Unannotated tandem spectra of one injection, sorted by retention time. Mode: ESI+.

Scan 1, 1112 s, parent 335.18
[131.129, 3]
[149.128, 12]
[170.122, 3]
[173.056, 11]
[204.784, 10]
[209.208, 4]
[230.089, 7]
[246.946, 4]
[274.857, 10]
[276.936, 14]
[287.330, 8]
[288.986, 18]
[299.159, 17]
[317.190, 100]
[318.290, 4]
[326.247, 19]

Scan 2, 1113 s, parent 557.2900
[278.993, 18]
[305.154, 21]
[318.731, 42]
[342.083, 3]
[346.100, 30]
[417.178, 32]
[420.498, 15]
[422.778, 23]
[476.807, 32]
[511.091, 58]
[521.030, 30]
[538.929, 100]
[539.451, 16]
[549.202, 57]

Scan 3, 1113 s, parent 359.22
[145.071, 7]
[179.117, 10]
[197.011, 21]
[237.140, 4]
[276.166, 16]
[277.208, 9]
[278.187, 14]
[279.149, 4]
[287.154, 5]
[295.056, 37]
[296.005, 51]
[299.321, 5]
[305.306, 6]
[313.148, 10]
[313.936, 21]
[315.005, 4]
[331.967, 4]
[341.162, 100]

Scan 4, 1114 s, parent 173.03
[116.006, 12]
[130.014, 38]
[131.056, 7]
[131.910, 100]
[149.900, 6]
[155.137, 4]

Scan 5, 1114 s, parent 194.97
[57.897, 6]
[89.093, 5]
[132.962, 5]
[135.025, 29]
[135.943, 6]
[138.102, 3]
[152.903, 5]
[153.860, 100]
[163.041, 5]
[166.014, 4]
[177.167, 13]

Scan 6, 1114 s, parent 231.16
[108.909, 6]
[119.113, 6]
[121.056, 8]
[124.049, 9]
[129.086, 7]
[135.949, 9]
[141.005, 5]
[143.073, 6]
[146.863, 10]
[157.166, 6]
[171.061, 18]
[173.106, 9]
[188.939, 40]
[189.805, 10]
[195.149, 8]
[212.114, 14]
[213.150, 100]
[214.076, 6]

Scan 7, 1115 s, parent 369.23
[209.101, 10]
[253.261, 7]
[261.316, 8]
[263.006, 8]
[268.108, 18]
[277.003, 16]
[295.310, 37]
[297.907, 12]
[304.947, 9]
[312.316, 7]
[313.145, 50]
[325.793, 17]
[327.038, 100]
[327.994, 11]
[333.210, 21]
[346.160, 7]
[351.232, 28]
[352.302, 10]

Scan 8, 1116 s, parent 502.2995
[316.738, 11]
[323.226, 31]
[345.004, 8]
[449.062, 7]
[456.281, 5]
[467.270, 100]
[484.463, 13]
[485.088, 4]

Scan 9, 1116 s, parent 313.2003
[204.896, 24]
[207.193, 12]
[209.166, 14]
[230.944, 7]
[244.950, 14]
[249.111, 11]
[253.036, 6]
[255.287, 7]
[257.254, 23]
[262.055, 12]
[267.146, 36]
[272.012, 9]
[276.869, 17]
[281.250, 11]
[295.201, 100]
[296.739, 6]
[298.074, 5]
[300.916, 12]

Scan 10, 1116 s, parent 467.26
[143.092, 22]
[171.169, 66]
[175.148, 18]
[182.971, 21]
[213.157, 39]
[225.266, 18]
[229.166, 23]
[231.256, 81]
[249.174, 25]
[297.354, 18]
[305.245, 100]
[339.172, 22]
[367.171, 24]
[375.128, 36]
[393.138, 23]
[409.158, 20]
[430.817, 30]
[449.170, 96]

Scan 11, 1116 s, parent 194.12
[99.892, 6]
[134.912, 34]
[151.906, 6]
[152.904, 100]
[165.940, 4]

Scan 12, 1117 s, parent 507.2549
[202.943, 29]
[216.800, 28]
[259.280, 67]
[345.344, 100]
[346.341, 100]
[371.697, 13]
[383.250, 9]
[390.870, 17]
[395.000, 6]
[435.056, 33]
[443.416, 49]
[471.286, 16]
[481.875, 26]
[489.167, 7]

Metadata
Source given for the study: sea water
Acquired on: TSQ Vantage (Thermo Scientific)
Method: reverse phase LC, TSQ Vantage SRM, ESI
Setting: coastal bay, surface water
Material: surface seawater
Title: MetaboLights MTBLS293 - GNPS Metabolites from surface seawater collected in Narragansett Bay
Keywords: sea water
